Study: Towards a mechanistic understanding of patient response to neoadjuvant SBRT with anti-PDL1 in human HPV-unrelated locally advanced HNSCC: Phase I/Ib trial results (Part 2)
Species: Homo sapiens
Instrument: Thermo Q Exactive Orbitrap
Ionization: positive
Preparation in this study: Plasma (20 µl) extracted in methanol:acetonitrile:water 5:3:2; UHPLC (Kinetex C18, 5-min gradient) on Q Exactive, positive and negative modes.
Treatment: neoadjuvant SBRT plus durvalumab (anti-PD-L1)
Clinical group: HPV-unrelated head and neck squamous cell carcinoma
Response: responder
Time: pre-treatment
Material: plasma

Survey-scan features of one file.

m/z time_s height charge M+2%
133.968 35 1.8e5 - -
400.922 35 1.7e5 - -
243.959 35 1.7e5 - -
139.527 35 1.7e5 - -
235.951 35 1.7e5 - -
483.904 35 1.6e5 - -
155.013 35 1.6e5 - -
115.028 35 1.5e5 - -
439.931 35 1.5e5 - -
263.946 35 1.5e5 - -
91.529 35 1.5e5 - -
284.985 35 1.4e5 - -
299.963 35 1.4e5 - -
183.098 35 1.4e5 - -
177.007 35 1.4e5 - -
309.974 35 1.4e5 - -
119.988 35 1.3e5 - -
195.061 35 1.3e5 - -
134.012 35 1.3e5 - -
182.962 35 1.3e5 - -
325.019 35 1.3e5 - -
203.059 35 1.2e5 - -
372.923 35 1.2e5 - -
72.028 35 1.2e5 - -
286.025 35 1.2e5 - -
146.001 35 1.1e5 - -
274.957 35 1.1e5 - -
174.995 35 1.1e5 - -
106.037 35 1.0e5 - -
299.998 35 1.0e5 - -
149.016 35 8.5e4 - -
136.008 35 2.1e5 - -
231.971 35 1.3e5 - -
177.051 35 1.1e5 - -
236.921 35 7.9e4 - -
170.066 36 3.6e5 - -
184.003 36 3.6e5 - -
229.937 36 3.6e5 - -
105.003 36 3.1e5 - -
325.951 36 2.5e5 - -
86.992 36 2.1e5 - -
105.021 36 1.8e5 - -
142.035 36 1.2e5 - -
71.529 36 1.1e5 - -
161.014 36 1.1e5 - -
196.028 36 9.1e4 - -
97.534 36 4.2e5 - -
79.519 36 4.1e5 - -
186.043 36 3.9e5 - -
138.511 36 3.9e5 - -
458.855 36 3.8e5 - -
272.961 36 3.8e5 - -
143.011 36 3.8e5 - -
165.051 36 3.8e5 - -
159.024 36 3.8e5 - -
258.978 36 3.7e5 - -
328.897 36 3.6e5 - -
104.523 36 3.6e5 - -
106.029 36 3.6e5 - -
109.042 36 3.3e5 - -
101.053 36 3.1e5 - -
81.014 36 3.0e5 - -
140.002 36 2.9e5 - -
224.989 36 2.8e5 - -
181.028 36 2.8e5 - -
104.532 36 2.8e5 - -
125.044 36 2.8e5 - -
474.833 36 2.7e5 - -
499.882 36 2.6e5 - -
111.537 36 2.4e5 - -
146.499 36 2.4e5 - -
375.873 36 2.4e5 - -
193.062 36 2.3e5 - -
158.981 36 2.3e5 - -
274.914 36 2.2e5 - -
89.545 36 2.2e5 - -
142.071 36 2.2e5 - -
247.912 36 2.1e5 - -
103.532 36 2.1e5 - -
279.924 36 2.1e5 - -
165.070 36 2.1e5 - -
333.447 36 1.9e5 - -
127.003 36 1.8e5 - -
175.003 36 1.8e5 - -
260.924 36 1.8e5 - -
111.549 36 1.7e5 - -
140.015 36 1.6e5 - -
158.049 36 1.5e5 - -
117.022 36 1.4e5 - -
398.426 36 1.3e5 - -
97.032 36 1.3e5 - -
222.899 36 1.2e5 - -
572.835 36 1.2e5 - -
133.976 36 1.2e5 - -
88.528 36 1.2e5 - -
145.017 36 1.1e5 - -
65.011 36 1.0e5 - -
416.899 36 9.8e4 - -
361.892 36 9.4e4 - -
107.031 36 8.8e4 - -
190.002 36 7.8e4 - -
72.009 36 3.6e5 - -
426.928 36 3.0e5 - -
115.086 36 2.9e5 - -
362.885 36 2.3e5 - -
80.988 36 2.0e5 - -
231.065 36 2.0e5 - -
126.983 36 1.9e5 - -
134.991 36 1.8e5 - -
93.015 36 1.8e5 - -
300.963 36 1.7e5 - -
155.505 36 1.6e5 - -
88.952 36 1.3e5 - -
70.511 36 1.1e5 - -
396.885 37 3.1e5 - -
437.911 37 2.1e5 - -
93.024 37 1.7e5 - -
129.052 37 1.3e5 - -
223.929 37 1.1e5 - -
548.837 37 4.2e5 - -
130.492 37 4.2e5 - -
532.859 37 3.7e5 - -
278.893 37 3.3e5 - -
177.996 37 3.1e5 - -
318.937 37 2.7e5 - -
284.937 37 2.6e5 - -
346.880 37 2.1e5 - -
300.915 37 1.7e5 - -
321.034 37 1.7e5 - -
182.902 37 1.4e5 - -
332.947 37 1.3e5 - -
253.047 37 1.2e5 - -
92.024 37 1.2e5 - -
268.961 37 1.1e5 - -
264.960 37 1.1e5 - -
258.076 37 8.7e4 - -
375.006 37 8.6e4 - -
118.047 37 7.5e4 - -
129.102 37 7.4e4 - -
304.895 37 3.4e5 - -
674.851 37 3.4e5 - -
292.914 37 3.0e5 - -
742.839 37 2.9e5 - -
139.497 37 2.8e5 - -
173.078 37 2.7e5 - -
662.851 37 2.6e5 - -
894.790 37 2.4e5 - -
414.867 37 2.3e5 - -
101.528 37 2.2e5 - -
224.927 37 2.0e5 - -
113.035 37 2.0e5 - -
118.984 37 1.6e5 - -
372.882 37 1.5e5 - -
154.907 37 1.2e5 - -
157.083 37 1.1e5 - -
360.902 37 9.4e4 - -
748.855 38 3.5e5 - -
597.873 38 3.1e5 - -
816.842 38 3.0e5 - -
730.839 38 2.5e5 - -
968.795 38 2.4e5 - -
440.870 38 2.1e5 - -
884.830 38 2.0e5 - -
700.355 38 1.4e5 - -
508.857 38 1.3e5 - -
734.349 38 1.1e5 - -
546.892 38 9.9e4 - -
801.835 38 3.6e5 - -
835.829 38 3.2e5 - -
869.822 38 3.0e5 - -
259.064 38 2.8e5 - -
903.816 38 2.1e5 - -
937.810 38 2.1e5 - -
239.088 38 1.3e5 - -
193.131 38 1.0e5 - -
313.035 38 4.0e5 - -
105.042 38 3.6e5 - -
642.861 38 3.5e5 - -
786.823 38 3.4e5 - -
854.811 38 3.1e5 - -
263.013 38 2.8e5 - -
395.038 38 2.6e5 - -
463.025 38 2.4e5 - -
531.013 38 2.3e5 - -
381.022 38 2.2e5 - -
449.010 38 2.1e5 - -
516.997 38 1.9e5 - -
336.015 38 1.9e5 - -
245.048 38 1.7e5 - -
255.120 38 1.5e5 - -
599.000 38 1.3e5 - -
793.847 38 1.0e5 - -
157.080 38 9.9e4 - -
406.952 38 9.6e4 - -
765.836 38 3.7e5 1 -
833.823 38 2.8e5 1 -
287.070 38 2.3e5 - -
901.810 38 2.2e5 - -
179.090 38 2.1e5 - -
698.847 38 2.1e5 - -
192.074 38 1.6e5 - -
132.987 38 1.1e5 - -
188.175 39 2.1e5 - -
306.976 39 1.6e5 - -
189.134 39 1.2e5 - -
121.974 39 2.1e5 - -
244.870 39 9.0e4 - -
143.039 39 8.2e4 - -
104.992 39 4.2e5 - -
137.071 39 3.9e5 - -
221.024 39 1.7e5 - -
298.052 39 1.2e5 - -
102.055 40 3.9e5 - -
308.954 40 3.5e5 - -
152.032 40 3.4e5 - -
220.066 40 3.3e5 - -
148.004 40 3.3e5 - -
155.042 40 2.8e5 - -
222.888 40 2.3e5 - -
250.995 40 2.2e5 - -
151.039 40 1.6e5 - -
322.963 40 3.7e5 - -
94.065 40 2.7e5 - -
205.068 40 1.7e5 - -
88.039 40 1.2e5 - -
171.076 40 1.0e5 - -
187.058 41 3.2e5 - -
143.081 41 1.5e5 - -
659.006 41 3.7e5 - -
178.086 41 3.0e5 - -
179.048 41 2.2e5 - -
263.012 41 1.7e5 - -
741.010 41 1.7e5 - -
144.065 41 1.3e5 - -
99.044 41 1.3e5 - -
85.028 41 4.0e5 - -
148.042 41 4.0e5 - -
548.983 41 3.9e5 - -
208.154 41 3.6e5 - -
207.162 41 3.6e5 - -
248.149 41 3.4e5 - -
268.066 41 3.4e5 - -
153.138 41 3.3e5 - -
197.006 41 3.3e5 - -
88.112 41 3.2e5 - -
131.053 41 3.1e5 - -
280.128 41 2.9e5 - -
111.004 41 2.8e5 - -
133.061 41 2.7e5 - -
315.079 41 2.6e5 - -
194.117 41 2.5e5 - -
241.154 41 2.5e5 - -
119.083 41 2.4e5 - -
103.054 41 2.3e5 - -
267.058 41 1.9e5 - -
743.676 41 1.9e5 - -
254.969 41 1.8e5 - -
134.027 41 1.8e5 - -
174.149 41 1.7e5 - -
245.076 41 1.6e5 - -
96.044 41 1.5e5 - -
100.112 41 1.3e5 - -
573.071 41 1.2e5 - -
171.029 42 3.2e5 - -
125.023 42 2.6e5 - -
423.007 42 2.6e5 - -
126.022 42 2.6e5 - -
143.034 42 2.4e5 - -
463.960 42 2.1e5 - -
654.988 42 2.0e5 - -
378.207 42 1.8e5 - -
195.123 42 1.8e5 - -
623.027 42 1.8e5 - -
149.060 42 1.4e5 - -
415.963 42 1.4e5 - -
149.064 42 1.3e5 - -
763.827 42 3.9e5 - -
733.832 42 3.1e5 - -
637.016 42 2.7e5 - -
442.976 42 2.7e5 - -
462.961 42 2.7e5 - -
287.980 42 2.6e5 - -
181.072 42 2.2e5 - -
806.802 42 1.8e5 - -
527.001 42 1.6e5 - -
173.078 42 1.4e5 - -
761.827 42 1.4e5 - -
187.097 42 1.4e5 - -
131.049 42 1.3e5 - -
460.962 42 1.3e5 - -
103.050 42 1.3e5 - -
743.854 42 1.1e5 - -
703.824 42 4.1e5 - -
818.865 42 4.1e5 - -
727.835 42 4.1e5 - -
689.808 42 3.0e5 - -
217.104 42 2.7e5 - -
261.130 42 2.0e5 - -
719.819 42 1.6e5 - -
239.148 42 1.4e5 - -
495.931 42 1.2e5 - -
332.004 42 1.2e5 - -
254.009 42 9.7e4 - -
844.752 42 9.2e4 - -
673.849 43 3.2e5 - -
336.944 43 3.1e5 - -
278.024 43 2.5e5 - -
227.079 43 2.1e5 - -
125.986 43 1.8e5 - -
866.739 43 1.5e5 - -
97.991 43 1.5e5 - -
431.000 43 1.3e5 - -
539.868 43 1.3e5 - -
171.099 43 1.2e5 - -
246.170 43 1.1e5 - -
354.954 43 1.0e5 - -
383.067 43 9.5e4 - -
314.962 43 7.4e4 - -
167.013 43 3.2e5 - -
262.997 43 2.2e5 - -
243.099 43 8.2e4 - -
85.078 43 6.8e4 - -
249.018 43 5.6e4 - -
439.043 43 4.0e5 - -
816.821 43 3.5e5 - -
716.699 43 3.2e5 - -
316.938 43 3.2e5 - -
838.802 43 2.5e5 - -
142.948 43 2.3e5 - -
261.010 43 2.2e5 - -
126.895 43 2.2e5 - -
138.906 43 1.9e5 - -
274.954 43 1.7e5 - -
356.957 43 1.6e5 - -
151.035 43 1.5e5 - -
164.930 43 1.3e5 - -
894.729 43 1.2e5 - -
140.903 43 1.1e5 - -
756.716 43 1.1e5 - -
318.935 43 1.0e5 - -
191.040 43 9.6e4 - -
180.086 43 9.6e4 - -
176.953 43 7.2e4 - -
304.024 43 6.5e4 - -
96.922 43 6.1e4 - -
135.101 43 5.9e4 - -
141.959 43 5.6e4 - -
91.505 43 5.0e4 - -
196.091 43 4.7e4 - -
227.089 43 4.5e4 - -
113.060 43 4.5e4 - -
124.897 44 1.8e5 - -
367.892 44 1.4e5 - -
215.983 44 7.2e4 - -
718.697 44 5.7e4 - -
95.085 44 3.5e4 - -
111.541 44 3.2e4 - -
167.047 44 1.6e5 - -
153.127 44 3.7e4 - -
141.006 44 3.6e4 - -
712.752 44 3.2e5 1 -
140.011 44 2.9e5 - -
677.784 44 2.3e5 - -
655.801 44 2.3e5 1 -
75.063 44 1.6e5 - -
210.127 44 1.6e5 - -
673.813 44 1.0e5 - -
158.154 44 4.6e4 - -
782.802 44 4.1e4 - -
123.080 44 2.9e4 - -
192.053 45 2.3e5 - -
657.818 45 1.4e5 - -
487.871 45 1.2e5 - -
219.040 45 9.7e4 - -
148.039 45 7.5e4 - -
748.696 45 7.3e4 1 -
272.951 45 5.2e4 - -
375.878 45 5.1e4 - -
169.122 45 4.2e4 - -
401.994 45 3.9e4 - -
137.060 45 2.6e4 - -
189.066 45 7.4e4 - -
187.050 45 4.9e4 - -
313.426 45 4.8e4 - -
403.850 45 2.9e4 - -
377.377 45 7.4e4 - -
75.080 45 5.8e4 - -
672.830 45 3.6e4 - -
199.169 45 3.5e4 - -
328.160 45 2.9e4 - -
163.075 45 2.9e4 - -
111.039 46 2.5e5 - -
84.057 46 1.2e5 - -
863.721 46 5.3e4 - -
342.957 46 5.1e4 - -
96.515 46 4.4e4 - -
81.070 46 4.3e4 - -
85.763 46 3.7e4 - -
151.112 46 3.6e4 - -
687.829 46 1.8e5 - -
